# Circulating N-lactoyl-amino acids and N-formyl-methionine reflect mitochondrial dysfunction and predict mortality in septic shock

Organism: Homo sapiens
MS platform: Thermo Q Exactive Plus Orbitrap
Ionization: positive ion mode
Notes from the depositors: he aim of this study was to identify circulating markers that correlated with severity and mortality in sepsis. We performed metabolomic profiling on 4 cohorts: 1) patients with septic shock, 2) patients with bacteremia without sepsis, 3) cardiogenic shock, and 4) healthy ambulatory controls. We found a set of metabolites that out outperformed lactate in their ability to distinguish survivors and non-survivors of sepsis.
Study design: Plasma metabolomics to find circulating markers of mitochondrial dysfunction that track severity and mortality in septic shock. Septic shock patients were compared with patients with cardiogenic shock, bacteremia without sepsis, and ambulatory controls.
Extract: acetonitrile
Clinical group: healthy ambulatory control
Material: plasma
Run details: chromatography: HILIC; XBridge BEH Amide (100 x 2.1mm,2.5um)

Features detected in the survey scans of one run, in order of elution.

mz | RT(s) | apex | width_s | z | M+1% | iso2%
204.134 | 167 | 1.1e5 | 12 | - | - | -
142.061 | 167 | 5.9e4 | 14 | - | - | -
146.081 | 168 | 4.9e5 | 8 | 1 | 6 | -
128.082 | 168 | 1.8e5 | 10 | - | - | -
235.119 | 168 | 5.8e4 | 14 | - | - | -
202.144 | 168 | 5.0e4 | 18 | - | - | -
154.097 | 168 | 3.9e4 | 13 | - | - | -
199.108 | 168 | 3.6e4 | 14 | - | - | -
315.134 | 168 | 3.1e4 | 38 | - | - | -
212.103 | 168 | 2.9e4 | 13 | - | - | -
512.334 | 170 | 6.0e5 | 29 | 1 | 28 | 5
414.300 | 170 | 1.4e5 | 39 | 1 | 32 | -
85.028 | 170 | 6.1e4 | 10 | - | - | -
137.046 | 170 | 4.7e4 | 13 | - | - | -
271.165 | 170 | 4.5e4 | 28 | - | - | -
198.062 | 170 | 3.5e4 | 12 | - | - | -
585.265 | 170 | 3.4e4 | 19 | 1 | 39 | -
370.048 | 170 | 2.9e4 | 12 | - | - | -
450.321 | 171 | 2.3e5 | 38 | 1 | 29 | -
432.310 | 171 | 2.2e5 | 40 | - | - | -
313.219 | 171 | 8.4e4 | 36 | - | - | -
285.071 | 171 | 6.4e4 | 21 | - | - | -
140.082 | 171 | 4.9e4 | 27 | - | - | -
307.053 | 171 | 3.4e4 | 22 | - | - | -
167.074 | 171 | 2.8e4 | 9 | - | - | -
135.997 | 172 | 1.3e5 | 15 | - | - | -
132.987 | 172 | 1.2e5 | 15 | - | - | -
356.243 | 172 | 8.8e4 | 24 | 1 | 23 | -
245.186 | 172 | 6.2e4 | 23 | - | - | -
214.144 | 172 | 4.1e4 | 22 | - | - | -
290.230 | 172 | 3.9e4 | 23 | - | - | -
304.055 | 172 | 3.7e4 | 17 | - | - | -
472.303 | 173 | 1.3e5 | 33 | 1 | 30 | -
224.029 | 173 | 1.2e5 | 19 | - | - | -
360.274 | 173 | 6.5e4 | 29 | 1 | 29 | -
230.140 | 173 | 4.6e4 | 76 | - | - | -
162.058 | 173 | 3.5e4 | 26 | - | - | -
240.003 | 173 | 2.8e4 | 18 | - | - | -
108.056 | 175 | 3.9e4 | 24 | - | - | -
281.105 | 177 | 3.0e5 | 14 | 1 | 14 | 50
